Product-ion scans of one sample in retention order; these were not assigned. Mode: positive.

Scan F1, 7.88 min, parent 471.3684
> 471.366:999
> 171.014:747
> 239.115:547
> 153.002:463
> 137.009:233
> 155.020:227
> 407.301:203
> 221.103:138
> 121.015:135
> 469.384:123

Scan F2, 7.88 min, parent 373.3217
> 373.324:999
> 355.071:81
> 356.071:61
> 285.011:57
> 91.056:36
> 357.067:30
> 131.089:30
> 286.007:29
> 269.981:27
> 143.069:25

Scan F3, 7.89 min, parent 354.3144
> 331.303:999
> 354.318:630
> 332.307:216
> 313.293:202
> 131.087:123
> 117.074:109
> 95.015:107
> 75.027:103
> 147.084:100
> 77.006:95

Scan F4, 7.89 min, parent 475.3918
> 171.014:999
> 239.111:659
> 153.003:449
> 473.375:437
> 137.007:407
> 155.020:301
> 223.117:296
> 121.013:238
> 433.299:225
> 172.013:221

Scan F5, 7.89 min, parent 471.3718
> 471.370:999
> 171.013:962
> 153.003:501
> 239.113:465
> 137.007:276
> 155.018:235
> 407.307:223
> 469.382:221
> 121.016:172
> 172.014:142

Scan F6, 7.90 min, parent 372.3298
> 285.009:999
> 372.333:958
> 355.073:767
> 286.007:564
> 357.067:522
> 356.078:427
> 355.317:332
> 167.058:290
> 91.060:286
> 171.014:278

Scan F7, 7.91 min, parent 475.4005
> 475.399:999
> 171.014:808
> 153.004:779
> 137.009:528
> 239.112:437
> 473.374:393
> 155.019:345
> 223.117:281
> 407.301:244
> 472.366:189

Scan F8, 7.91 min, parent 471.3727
> 171.014:999
> 471.368:862
> 239.113:609
> 153.003:451
> 155.020:375
> 137.008:289
> 407.298:253
> 223.121:128
> 469.367:128
> 156.018:97

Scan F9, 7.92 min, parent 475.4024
> 475.400:999
> 171.014:855
> 153.005:633
> 137.008:543
> 473.377:431
> 239.112:351
> 223.117:330
> 155.017:325
> 121.015:246
> 154.004:201

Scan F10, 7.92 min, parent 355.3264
> 331.303:999
> 332.306:299
> 313.292:223
> 131.089:140
> 349.314:138
> 355.322:125
> 75.026:110
> 77.005:104
> 147.083:104
> 117.071:103

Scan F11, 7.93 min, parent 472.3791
> 171.015:999
> 239.115:561
> 153.003:421
> 137.009:369
> 121.014:234
> 407.303:192
> 155.019:181
> 221.101:181
> 433.298:115
> 469.388:110

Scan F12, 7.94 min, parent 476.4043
> 171.013:999
> 137.007:755
> 476.398:618
> 155.019:617
> 239.112:548
> 121.013:396
> 153.003:384
> 223.121:325
> 433.298:272
> 391.304:258

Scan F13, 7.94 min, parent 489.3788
> 239.112:999
> 171.013:779
> 137.007:491
> 153.004:463
> 155.021:340
> 407.301:260
> 487.361:219
> 240.115:195
> 469.353:186
> 473.386:175

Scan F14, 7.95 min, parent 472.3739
> 171.014:999
> 239.113:786
> 472.373:538
> 153.004:442
> 137.008:390
> 155.019:270
> 407.298:225
> 433.301:171
> 469.392:125
> 240.113:124

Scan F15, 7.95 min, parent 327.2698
> 327.270:999
> 77.005:386
> 95.016:203
> 203.151:69
> 309.240:69
> 325.251:69
> 97.104:63
> 241.196:63
> 249.231:61
> 155.027:59

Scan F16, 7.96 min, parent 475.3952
> 475.402:999
> 171.015:977
> 153.004:715
> 137.008:581
> 239.112:428
> 473.377:389
> 121.015:256
> 155.019:234
> 433.304:198
> 173.011:195

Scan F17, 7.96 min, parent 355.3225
> 331.302:999
> 332.303:235
> 313.291:196
> 355.322:175
> 95.015:126
> 349.312:111
> 77.006:98
> 131.089:89
> 147.083:76
> 117.072:58

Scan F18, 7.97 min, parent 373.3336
> 355.068:999
> 285.013:909
> 357.062:901
> 355.313:788
> 270.976:593
> 268.984:544
> 356.067:544
> 287.014:495
> 333.313:390
> 91.058:365

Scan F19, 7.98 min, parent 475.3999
> 475.400:999
> 171.014:935
> 153.003:549
> 137.009:452
> 473.379:392
> 121.013:291
> 239.114:249
> 155.019:248
> 433.295:197
> 472.371:196

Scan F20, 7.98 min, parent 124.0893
> 124.087:999
> 84.057:31

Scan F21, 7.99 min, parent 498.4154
> 475.401:999
> 171.012:635
> 153.002:426
> 239.113:387
> 476.406:370
> 137.008:320
> 121.014:239
> 155.018:227
> 477.407:216
> 223.118:210

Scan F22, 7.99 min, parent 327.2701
> 327.273:999
> 95.015:563
> 77.005:544
> 109.100:153
> 165.111:103
> 325.259:103
> 245.103:94
> 250.264:88
> 281.230:88
> 309.231:82

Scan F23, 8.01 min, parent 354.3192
> 331.303:999
> 354.318:701
> 332.305:280
> 313.291:279
> 77.006:139
> 349.314:135
> 131.089:127
> 75.026:107
> 95.016:84
> 147.083:72

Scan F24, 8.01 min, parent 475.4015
> 171.013:999
> 475.398:980
> 137.008:734
> 239.113:576
> 121.014:455
> 153.003:393
> 473.374:385
> 155.019:374
> 223.116:200
> 172.015:150

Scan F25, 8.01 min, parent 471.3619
> 471.367:999
> 171.014:885
> 239.113:651
> 153.004:464
> 137.008:406
> 407.302:225
> 155.018:195
> 469.383:188
> 469.353:149
> 121.014:112

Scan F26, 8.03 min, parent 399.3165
> 397.330:999
> 167.054:732
> 399.313:686
> 149.044:347
> 151.096:219
> 217.191:171
> 127.111:134
> 83.086:114
> 161.136:114
> 169.063:114

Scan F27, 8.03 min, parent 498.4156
> 475.401:999
> 171.014:411
> 476.404:400
> 137.009:371
> 153.004:230
> 121.013:160
> 239.112:131
> 155.020:126
> 483.325:79
> 495.570:69

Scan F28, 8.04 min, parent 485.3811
> 239.113:999
> 171.014:774
> 485.377:598
> 153.004:461
> 137.008:413
> 407.300:292
> 155.018:268
> 469.356:199
> 483.334:169
> 467.333:90

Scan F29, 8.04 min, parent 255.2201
> 126.105:999
> 151.152:954
> 239.154:817
> 111.080:750
> 93.069:659
> 197.081:659
> 253.247:659
> 135.114:636
> 79.054:613
> 83.082:613

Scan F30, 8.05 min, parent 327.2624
> 77.005:999
> 95.016:910
> 249.253:305
> 133.089:244
> 212.205:216
> 79.008:189
> 243.173:183
> 277.207:178
> 187.116:166
> 152.117:161

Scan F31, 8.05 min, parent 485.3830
> 239.112:999
> 171.013:610
> 485.378:509
> 155.019:365
> 407.302:335
> 153.004:323
> 469.353:228
> 483.331:228
> 137.009:224
> 483.365:164

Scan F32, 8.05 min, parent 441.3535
> 441.355:999
> 439.343:125
> 137.005:87
> 359.031:72
> 153.006:70
> 155.019:70
> 81.069:66
> 439.309:66
> 134.992:60
> 176.059:53

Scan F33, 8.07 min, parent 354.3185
> 331.302:999
> 354.318:569
> 313.291:265
> 332.305:228
> 95.016:103
> 349.312:98
> 131.089:87
> 147.083:77
> 117.072:62
> 75.026:59

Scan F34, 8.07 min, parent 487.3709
> 239.113:999
> 171.014:790
> 153.003:469
> 137.009:457
> 407.303:379
> 155.019:376
> 487.366:292
> 485.355:234
> 485.377:217
> 240.114:195

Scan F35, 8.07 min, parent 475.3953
> 475.399:999
> 171.015:835
> 137.008:651
> 153.002:516
> 239.112:440
> 155.020:397
> 473.378:347
> 121.013:327
> 173.012:255
> 391.303:210

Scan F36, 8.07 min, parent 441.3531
> 441.356:999
> 439.312:113
> 167.060:45
> 133.098:43
> 439.380:42
> 431.664:39
> 223.100:38
> 423.353:38
> 109.099:37
> 225.044:36

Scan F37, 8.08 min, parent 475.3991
> 475.401:999
> 171.013:453
> 473.381:428
> 239.114:394
> 153.003:296
> 137.008:283
> 155.019:198
> 121.014:172
> 472.371:154
> 172.014:132

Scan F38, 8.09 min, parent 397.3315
> 397.331:999
> 167.056:463
> 395.350:138
> 299.116:110
> 149.044:106
> 164.149:91
> 169.036:89
> 323.294:89
> 395.303:84
> 377.337:82

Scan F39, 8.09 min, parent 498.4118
> 475.400:999
> 171.014:478
> 476.405:255
> 153.003:243
> 137.010:232
> 223.118:147
> 239.114:143
> 155.018:136
> 121.014:117
> 391.314:98

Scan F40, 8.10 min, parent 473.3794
> 471.367:999
> 171.014:696
> 239.113:658
> 153.003:420
> 137.009:376
> 473.377:289
> 155.018:260
> 121.013:162
> 407.301:162
> 223.115:150

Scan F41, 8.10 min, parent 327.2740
> 327.271:999
> 95.015:265
> 113.027:165
> 77.004:164
> 325.281:99
> 97.101:77
> 325.316:77
> 111.122:68
> 202.168:61
> 153.011:49

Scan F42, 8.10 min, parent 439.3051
> 439.306:999
> 437.350:317
> 95.086:261
> 261.831:171
> 97.101:160
> 423.370:157
> 243.137:132
> 323.288:132
> 420.352:129
> 111.116:125

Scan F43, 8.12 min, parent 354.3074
> 331.301:999
> 332.306:391
> 313.294:291
> 77.005:105
> 349.314:100
> 117.073:91
> 131.089:84
> 314.295:83
> 75.026:74
> 95.015:66

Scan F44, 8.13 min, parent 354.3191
> 331.303:999
> 354.319:613
> 313.292:273
> 332.305:224
> 77.005:127
> 131.088:125
> 147.084:116
> 349.312:115
> 95.015:93
> 117.073:79

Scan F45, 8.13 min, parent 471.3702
> 471.370:999
> 171.014:702
> 239.113:521
> 153.003:364
> 155.017:317
> 137.008:226
> 469.391:165
> 433.302:105
> 389.292:103
> 240.112:100

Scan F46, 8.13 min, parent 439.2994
> 439.298:999
> 437.338:265
> 147.115:183
> 426.139:151
> 437.313:118
> 99.079:111
> 271.997:111
> 265.208:108
> 299.266:108
> 197.201:102

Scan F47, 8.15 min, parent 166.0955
> 166.097:999
> 124.087:567
> 149.038:91
> 123.077:64
> 107.062:59
> 125.070:54
> 150.071:43
> 103.040:41

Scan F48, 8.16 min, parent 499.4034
> 475.401:999
> 171.013:484
> 476.402:391
> 137.008:301
> 497.355:256
> 153.003:255
> 223.118:196
> 239.110:156
> 477.399:140
> 121.013:137

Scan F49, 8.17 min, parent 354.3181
> 331.304:999
> 354.320:584
> 313.292:291
> 332.306:279
> 131.089:137
> 117.073:125
> 333.302:100
> 349.316:89
> 77.006:86
> 147.086:83

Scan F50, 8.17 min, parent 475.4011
> 475.399:999
> 171.013:848
> 137.008:677
> 473.376:528
> 239.112:382
> 472.377:290
> 153.003:278
> 155.020:229
> 121.013:223
> 172.015:156

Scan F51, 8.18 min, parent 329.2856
> 327.270:999
> 95.016:826
> 77.005:381
> 309.261:149
> 177.130:125
> 329.287:117
> 250.204:113
> 147.085:91
> 327.390:89
> 310.310:86

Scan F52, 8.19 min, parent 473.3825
> 471.369:999
> 171.014:882
> 239.112:819
> 137.008:496
> 473.380:435
> 153.003:423
> 155.019:321
> 121.014:189
> 407.300:180
> 172.014:141

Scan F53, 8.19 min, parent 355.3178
> 331.303:999
> 332.305:262
> 313.291:251
> 131.088:153
> 314.293:125
> 349.314:118
> 355.320:113
> 77.005:101
> 117.073:101
> 75.026:97

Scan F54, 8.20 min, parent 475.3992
> 475.400:999
> 171.014:385
> 473.382:340
> 153.003:299
> 239.113:274
> 407.299:191
> 137.007:187
> 472.367:153
> 121.014:128
> 223.118:127

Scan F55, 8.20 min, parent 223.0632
> 223.061:999
> 209.011:342
> 207.031:313
> 191.000:236
> 210.017:164
> 208.031:150
> 189.943:82
> 199.978:82
> 213.009:75
> 121.064:72

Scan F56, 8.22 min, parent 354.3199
> 331.303:999
> 354.318:570
> 332.307:255
> 313.291:245
> 131.088:153
> 349.313:116
> 77.006:106
> 333.304:94
> 117.072:78
> 314.297:78

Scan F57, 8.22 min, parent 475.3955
> 475.400:999
> 171.014:764
> 473.383:612
> 137.008:573
> 155.016:377
> 153.005:362
> 239.113:308
> 223.120:220
> 434.299:193
> 472.368:190

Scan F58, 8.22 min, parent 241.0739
> 225.044:999
> 173.016:474
> 201.191:474
> 180.104:461
> 190.997:410
> 223.172:410
> 116.107:346
> 85.099:333
> 195.080:333
> 172.001:307

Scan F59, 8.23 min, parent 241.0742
> 81.069:999
> 225.043:899
> 137.133:683
> 130.086:616
> 123.045:533
> 239.235:516
> 227.019:500
> 173.007:466
> 85.066:449
> 120.083:433

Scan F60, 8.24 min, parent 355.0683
> 331.303:999
> 313.291:336
> 332.306:295
> 131.088:239
> 77.005:225
> 75.026:138
> 314.294:137
> 99.063:130
> 113.078:130
> 117.074:129

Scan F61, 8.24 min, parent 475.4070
> 171.013:999
> 137.008:619
> 473.379:590
> 153.003:492
> 239.113:444
> 121.012:391
> 155.016:285
> 223.118:265
> 433.299:244
> 472.373:235

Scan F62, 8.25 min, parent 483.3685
> 483.366:999
> 171.014:348
> 239.110:164
> 155.019:141
> 137.007:93
> 153.003:83
> 407.306:47
> 481.355:38
> 221.104:37
> 481.267:31

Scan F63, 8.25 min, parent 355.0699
> 331.302:999
> 313.291:440
> 332.303:352
> 77.005:214
> 131.088:195
> 75.027:168
> 95.015:123
> 147.081:105
> 333.301:95
> 117.074:90

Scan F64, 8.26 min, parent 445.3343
> 445.336:999
> 429.090:897
> 197.044:525
> 151.039:512
> 225.041:480
> 359.027:448
> 360.030:410
> 443.333:346
> 179.031:323
> 361.027:275

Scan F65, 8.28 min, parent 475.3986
> 171.013:999
> 475.402:903
> 153.004:504
> 239.114:356
> 137.008:336
> 473.377:275
> 155.019:257
> 121.013:218
> 472.373:198
> 172.013:171

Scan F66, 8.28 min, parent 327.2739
> 327.270:999
> 77.005:674
> 95.016:392
> 113.027:135
> 325.253:92
> 309.271:88
> 116.995:83
> 223.126:79
> 127.896:68
> 83.082:63

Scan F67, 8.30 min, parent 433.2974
> 433.298:999
> 197.012:206
> 213.007:181
> 229.001:180
> 194.997:144
> 214.985:138
> 179.002:129
> 198.991:87
> 180.981:79
> 267.088:78

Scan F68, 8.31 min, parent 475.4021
> 171.014:999
> 475.400:946
> 137.008:767
> 239.112:424
> 473.380:376
> 121.013:355
> 153.003:349
> 155.019:282
> 172.013:223
> 472.371:193

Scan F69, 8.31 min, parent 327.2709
> 327.271:999
> 77.006:625
> 95.015:312
> 309.255:94
> 147.085:79
> 78.004:46
> 325.271:44
> 309.075:41
> 113.026:37
> 281.227:34

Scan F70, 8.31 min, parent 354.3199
> 331.302:999
> 354.319:542
> 332.305:256
> 313.293:222
> 131.088:133
> 349.317:81
> 333.305:74
> 117.072:65
> 95.015:65
> 147.084:57

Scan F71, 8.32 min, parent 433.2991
> 433.299:999
> 213.005:200
> 197.011:174
> 229.001:165
> 194.996:127
> 198.990:93
> 214.988:91
> 179.001:84
> 180.980:83
> 281.104:75

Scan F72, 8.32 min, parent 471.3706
> 471.369:999
> 171.014:815
> 239.112:556
> 137.009:449
> 153.003:428
> 155.019:329
> 407.298:158
> 240.113:117
> 469.383:111
> 221.104:103

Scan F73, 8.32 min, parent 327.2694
> 327.269:999
> 77.005:215
> 95.016:137
> 309.264:63
> 96.017:59
> 78.005:45
> 111.119:45
> 311.271:42
> 325.249:41
> 249.254:38

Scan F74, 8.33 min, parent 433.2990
> 433.298:999
> 213.006:171
> 197.011:152
> 229.001:140
> 194.995:129
> 179.000:100
> 198.990:88
> 214.987:71
> 180.981:60
> 281.104:59

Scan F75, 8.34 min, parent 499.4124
> 475.400:999
> 171.014:487
> 476.405:484
> 137.009:311
> 153.003:293
> 239.112:181
> 155.018:178
> 477.401:173
> 121.014:133
> 391.305:111

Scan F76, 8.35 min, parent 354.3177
> 331.302:999
> 354.319:596
> 313.291:269
> 332.306:243
> 77.005:183
> 117.073:175
> 349.316:105
> 95.015:98
> 131.090:95
> 75.026:95

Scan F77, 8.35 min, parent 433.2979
> 433.300:999
> 229.001:253
> 197.012:241
> 213.006:222
> 194.995:179
> 179.000:147
> 198.991:117
> 180.981:116
> 214.987:99
> 210.992:93

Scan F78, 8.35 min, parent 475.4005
> 171.014:999
> 475.400:678
> 239.112:463
> 153.004:416
> 137.007:401
> 473.376:368
> 155.018:303
> 472.371:302
> 433.299:243
> 172.014:214

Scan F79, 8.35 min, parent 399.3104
> 399.311:999
> 167.057:942
> 149.046:224
> 168.057:193
> 397.321:171
> 169.036:164
> 133.012:111
> 198.187:89
> 382.308:88
> 151.022:81

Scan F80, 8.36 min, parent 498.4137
> 475.401:999
> 171.013:437
> 153.004:378
> 137.007:278
> 476.402:272
> 121.013:246
> 223.117:170
> 155.019:136
> 173.013:114
> 239.109:109

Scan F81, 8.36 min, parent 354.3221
> 331.302:999
> 354.318:590
> 332.304:303
> 313.293:279
> 131.088:118
> 147.083:118
> 95.016:97
> 349.313:92
> 314.295:76
> 77.005:72

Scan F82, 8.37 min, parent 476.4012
> 171.014:999
> 137.009:720
> 153.002:709
> 239.111:396
> 433.301:366
> 476.406:361
> 121.014:320
> 473.383:302
> 155.016:287
> 173.014:269

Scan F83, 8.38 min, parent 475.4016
> 475.399:999
> 171.014:624
> 137.009:491
> 473.377:436
> 239.112:377
> 153.002:302
> 155.019:300
> 472.371:287
> 433.300:217
> 121.014:167

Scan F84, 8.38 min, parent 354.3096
> 331.303:999
> 313.295:309
> 332.304:232
> 117.073:217
> 131.089:151
> 77.005:132
> 349.311:106
> 75.026:95
> 113.077:94
> 147.083:93

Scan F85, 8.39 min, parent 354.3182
> 331.303:999
> 354.319:539
> 313.291:265
> 332.306:249
> 75.026:134
> 147.082:116
> 131.089:111
> 117.073:97
> 77.006:95
> 99.062:88

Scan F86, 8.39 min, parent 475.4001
> 475.399:999
> 171.014:633
> 153.003:377
> 239.111:317
> 137.007:263
> 473.377:247
> 472.371:240
> 121.014:174
> 433.301:166
> 155.019:159

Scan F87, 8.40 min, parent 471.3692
> 471.369:999
> 171.014:731
> 239.112:690
> 153.003:435
> 137.008:383
> 469.349:257
> 155.019:250
> 121.014:122
> 172.014:105
> 407.300:102

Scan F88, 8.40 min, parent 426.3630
> 167.055:999
> 149.044:784
> 133.051:279
> 150.048:230
> 426.360:153
> 403.342:134
> 168.054:124
> 151.040:95
> 155.015:83
> 169.035:83

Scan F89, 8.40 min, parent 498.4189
> 475.402:999
> 171.014:614
> 137.008:329
> 153.004:323
> 121.014:304
> 476.405:255
> 477.397:147
> 155.018:139
> 223.119:120
> 239.112:89

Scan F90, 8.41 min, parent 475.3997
> 475.399:999
> 171.013:407
> 473.377:230
> 153.002:229
> 239.114:205
> 137.008:197
> 472.372:194
> 433.299:151
> 240.112:112
> 155.018:92

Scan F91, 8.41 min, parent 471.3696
> 471.368:999
> 171.014:816
> 239.112:577
> 469.351:431
> 153.002:415
> 137.009:385
> 155.018:228
> 121.015:157
> 407.301:116
> 433.300:112

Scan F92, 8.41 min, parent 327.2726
> 327.272:999
> 77.006:285
> 95.015:131
> 309.254:33
> 85.105:30
> 240.234:30
> 78.011:27
> 96.019:26
> 98.985:25
> 173.099:25

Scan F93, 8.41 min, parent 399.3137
> 399.311:999
> 167.056:752
> 149.045:403
> 168.056:264
> 151.028:177
> 397.330:165
> 171.017:105
> 371.277:98
> 152.023:93
> 371.307:84

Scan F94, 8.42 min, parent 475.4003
> 475.399:999
> 171.013:395
> 473.375:305
> 137.009:288
> 153.003:253
> 239.111:236
> 155.019:235
> 472.373:153
> 121.012:151
> 407.302:138

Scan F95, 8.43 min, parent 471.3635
> 471.369:999
> 171.014:887
> 239.113:583
> 153.003:430
> 137.008:369
> 469.352:337
> 155.018:225
> 407.298:120
> 121.014:102
> 221.103:96

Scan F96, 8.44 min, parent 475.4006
> 475.400:999
> 171.014:970
> 153.003:501
> 137.009:470
> 121.014:439
> 155.018:320
> 473.374:293
> 239.113:254
> 407.296:224
> 472.372:209

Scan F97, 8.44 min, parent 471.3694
> 471.369:999
> 171.014:770
> 239.113:607
> 153.003:469
> 137.008:445
> 155.019:270
> 469.353:151
> 407.301:148
> 469.380:130
> 121.013:120

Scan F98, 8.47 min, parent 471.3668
> 471.369:999
> 171.014:856
> 239.113:541
> 137.008:399
> 153.003:371
> 155.018:188
> 407.299:145
> 240.114:143
> 469.386:128
> 121.014:121

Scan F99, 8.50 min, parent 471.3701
> 471.368:999
> 171.014:472
> 239.112:406
> 153.003:233
> 137.007:192
> 155.019:136
> 240.115:125
> 407.300:120
> 469.387:92
> 121.013:62

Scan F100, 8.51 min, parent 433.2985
> 433.299:999
> 213.007:191
> 197.012:177
> 194.996:169
> 229.001:160
> 179.001:157
> 198.992:127
> 214.986:98
> 180.979:88
> 267.089:74

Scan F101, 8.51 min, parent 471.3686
> 471.368:999
> 171.014:657
> 239.112:480
> 153.003:448
> 137.009:308
> 155.019:201
> 407.301:157
> 221.102:95
> 121.013:92
> 433.303:79

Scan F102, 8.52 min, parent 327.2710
> 327.270:999
> 77.006:342
> 95.015:258
> 187.114:78
> 221.227:56
> 99.095:50
> 309.266:42
> 118.041:38
> 231.178:38
> 113.032:36

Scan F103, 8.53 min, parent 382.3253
> 167.059:999
> 145.047:929
> 363.322:815
> 360.344:657
> 359.333:526
> 131.087:438
> 366.310:438
> 129.050:421
> 149.095:421
> 365.306:315

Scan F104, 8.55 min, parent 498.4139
> 475.400:999
> 171.014:710
> 476.401:441
> 153.003:420
> 137.008:419
> 155.020:281
> 121.014:214
> 223.118:155
> 477.394:117
> 391.308:101

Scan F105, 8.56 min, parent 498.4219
> 171.014:999
> 475.399:899
> 137.007:459
> 476.404:438
> 121.013:410
> 153.003:365
> 223.116:233
> 155.021:213
> 477.400:136
> 239.111:134

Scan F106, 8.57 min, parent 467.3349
> 467.332:999
> 153.003:854
> 171.014:839
> 137.010:795
> 239.112:653
> 155.017:363
> 225.049:230
> 83.086:210
> 237.100:204
> 453.358:183

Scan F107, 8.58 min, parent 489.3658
> 171.013:999
> 239.111:674
> 155.018:626
> 407.298:419
> 137.008:416
> 153.004:415
> 487.362:240
> 311.294:197
> 83.087:164
> 408.297:159

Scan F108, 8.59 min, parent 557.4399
> 557.439:999
> 555.427:109
> 555.388:68
> 117.091:57
> 293.144:44
> 171.013:37
> 225.046:31
> 153.003:28
> 229.008:28
> 537.458:26

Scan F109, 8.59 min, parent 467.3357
> 467.330:999
> 171.014:824
> 155.018:601
> 239.112:569
> 153.004:406
> 137.009:368
> 447.408:240
> 407.297:160
> 301.056:148
> 119.001:135

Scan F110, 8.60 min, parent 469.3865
> 171.014:999
> 469.388:888
> 239.114:814
> 153.004:513
> 137.009:410
> 467.333:280
> 466.536:250
> 155.020:212
> 407.305:155
> 172.014:110

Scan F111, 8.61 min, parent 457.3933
> 171.014:999
> 153.003:837
> 137.008:580
> 121.013:369
> 155.019:307
> 223.117:277
> 391.310:175
> 172.013:167
> 392.308:128
> 239.114:114

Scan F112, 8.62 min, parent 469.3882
> 171.014:999
> 469.386:962
> 239.113:588
> 153.003:576
> 137.008:480
> 155.020:216
> 466.536:205
> 453.360:160
> 407.304:157
> 467.544:122

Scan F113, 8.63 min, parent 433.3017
> 433.298:999
> 213.006:186
> 197.012:166
> 194.995:162
> 229.001:150
> 179.001:129
> 198.991:103
> 214.986:78
> 247.011:71
> 180.979:63

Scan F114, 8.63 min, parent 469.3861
> 469.386:999
> 239.113:722
> 171.014:518
> 153.003:493
> 137.008:279
> 155.018:248
> 467.539:168
> 407.300:158
> 466.531:153
> 453.364:120

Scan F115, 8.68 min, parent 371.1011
> 355.068:999
> 285.011:497
> 356.065:400
> 266.996:211
> 287.014:186
> 91.057:175
> 371.098:175
> 286.014:173
> 167.056:127
> 299.057:123

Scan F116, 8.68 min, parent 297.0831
> 281.054:999
> 266.991:964
> 295.318:906
> 295.229:836
> 283.029:755
> 267.015:592
> 209.013:546
> 225.042:500
> 268.000:500
> 266.028:476

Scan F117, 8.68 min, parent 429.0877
> 149.045:999
> 167.055:914
> 197.013:712
> 194.997:640
> 229.002:559
> 407.302:556
> 213.006:521
> 198.992:506
> 180.983:461
> 179.000:346

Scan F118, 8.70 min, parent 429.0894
> 167.055:999
> 213.006:608
> 194.997:489
> 197.012:446
> 149.045:420
> 179.002:371
> 214.986:350
> 168.055:349
> 229.000:310
> 164.988:275

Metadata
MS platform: maXis
Study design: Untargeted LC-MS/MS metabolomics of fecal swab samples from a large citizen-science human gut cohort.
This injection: run type: blank
Title: AmericanGut3K dataset
